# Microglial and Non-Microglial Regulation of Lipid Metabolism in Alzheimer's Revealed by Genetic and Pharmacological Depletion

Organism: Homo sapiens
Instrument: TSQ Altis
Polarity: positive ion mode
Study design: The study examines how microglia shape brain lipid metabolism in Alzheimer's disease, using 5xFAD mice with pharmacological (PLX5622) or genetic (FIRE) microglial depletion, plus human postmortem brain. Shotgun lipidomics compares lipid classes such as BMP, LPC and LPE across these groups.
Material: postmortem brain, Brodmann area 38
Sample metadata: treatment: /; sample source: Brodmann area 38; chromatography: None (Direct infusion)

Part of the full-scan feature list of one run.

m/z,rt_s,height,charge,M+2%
416.3,8,1.1e6,-,-
593.2,8,8.7e5,-,-
418.2,9,2.1e6,-,-
557.2,9,5.0e5,-,-
584.5,10,8.2e5,-,-
574.6,10,5.3e5,-,-
588.4,12,1.1e6,-,-
556.7,12,6.2e5,-,-
435.3,13,1.4e6,-,-
316.2,13,1.2e6,-,-
585.1,13,6.6e5,-,-
559.0,13,6.2e5,-,-
515.1,13,4.6e5,-,-
418.3,14,1.9e6,-,-
462.3,14,4.9e5,-,-
572.8,14,3.5e5,-,-
498.3,15,1.0e6,-,-
586.1,16,7.1e5,-,-
295.1,17,6.8e6,-,-
520.3,17,9.9e5,-,-
593.0,17,6.8e5,-,-
439.2,18,2.1e6,-,-
488.3,20,1.5e6,-,-
550.4,20,1.2e6,-,-
489.3,20,8.9e5,-,-
583.6,20,4.1e5,-,-
555.7,20,2.9e5,-,-
346.2,22,8.1e5,-,-
570.8,22,3.0e5,-,-
432.2,22,9.7e5,-,-
571.9,22,5.1e5,-,-
423.3,23,2.0e6,-,-
424.3,23,1.3e6,-,-
597.7,24,6.5e5,-,-
454.2,25,8.0e5,-,-
378.2,27,1.4e6,-,-
466.2,27,7.8e5,-,-
411.2,28,1.5e6,-,-
276.1,28,9.0e5,-,-
486.3,28,7.9e5,-,-
412.2,28,7.9e5,-,-
559.8,28,5.8e5,-,-
474.3,29,6.8e5,-,-
462.3,30,1.6e6,-,-
512.3,30,7.9e5,-,-
592.9,30,5.3e5,-,-
598.4,31,1.3e6,-,-
334.1,31,1.1e6,-,-
562.0,31,3.7e5,-,-
409.3,32,1.9e6,-,-
410.2,32,8.8e5,-,-
447.2,32,8.5e5,-,-
586.1,32,3.9e5,-,-
439.2,33,1.1e6,-,-
580.5,33,7.9e5,-,-
444.3,34,8.3e5,-,-
595.8,34,7.9e5,-,-
415.2,35,2.0e6,-,-
416.2,35,1.1e6,-,-
593.9,35,6.1e5,-,-
578.8,35,5.3e5,-,-
577.8,35,3.9e5,-,-
489.3,36,7.5e5,-,-
428.3,36,7.0e5,-,-
423.2,38,2.2e6,-,-
553.3,38,1.5e6,-,-
554.3,38,1.0e6,1,-
432.2,38,7.5e5,-,-
476.2,38,4.9e5,-,-
334.2,39,9.9e5,-,-
460.3,39,7.9e5,-,-
587.8,39,6.5e5,-,-
570.7,39,3.8e5,-,-
345.1,40,1.4e6,-,-
450.2,40,7.6e5,-,-
574.8,40,5.2e5,-,-
426.3,41,1.2e6,-,-
396.2,42,1.3e6,-,-
358.2,42,7.1e5,-,-
424.5,42,3.2e5,-,-
466.3,42,1.2e6,-,-
598.8,43,5.1e5,-,-
364.2,44,2.0e6,-,-
416.3,44,1.4e6,-,-
538.4,44,1.3e6,-,-
569.6,44,7.2e5,-,-
490.2,44,5.9e5,-,-
444.2,44,5.3e5,-,-
534.1,44,3.0e5,-,-
441.3,45,2.6e6,-,-
388.2,46,1.3e6,-,-
586.4,46,1.1e6,-,-
454.2,46,8.6e5,-,-
324.1,47,9.1e5,-,-
462.2,47,6.7e5,-,-
597.0,47,4.5e5,-,-
539.7,47,2.5e5,-,-
521.7,47,2.3e5,-,-
518.2,47,1.8e6,-,-
585.0,47,6.1e5,-,-
412.2,47,5.5e5,-,-
558.7,47,3.7e5,-,-
577.4,49,1.9e6,-,-
401.2,50,8.3e5,-,-
420.2,50,6.6e5,-,-
414.2,51,1.0e6,-,-
470.3,51,8.7e5,-,-
471.2,51,7.4e5,-,-
562.6,51,3.5e5,-,-
555.9,51,2.6e5,-,-
435.2,51,1.0e6,-,-
436.2,51,9.5e5,-,-
374.2,53,6.5e5,-,-
323.1,54,3.5e6,-,-
402.3,55,9.8e5,-,-
476.2,56,8.8e5,-,-
433.3,59,1.7e6,-,-
434.2,59,1.5e6,-,-
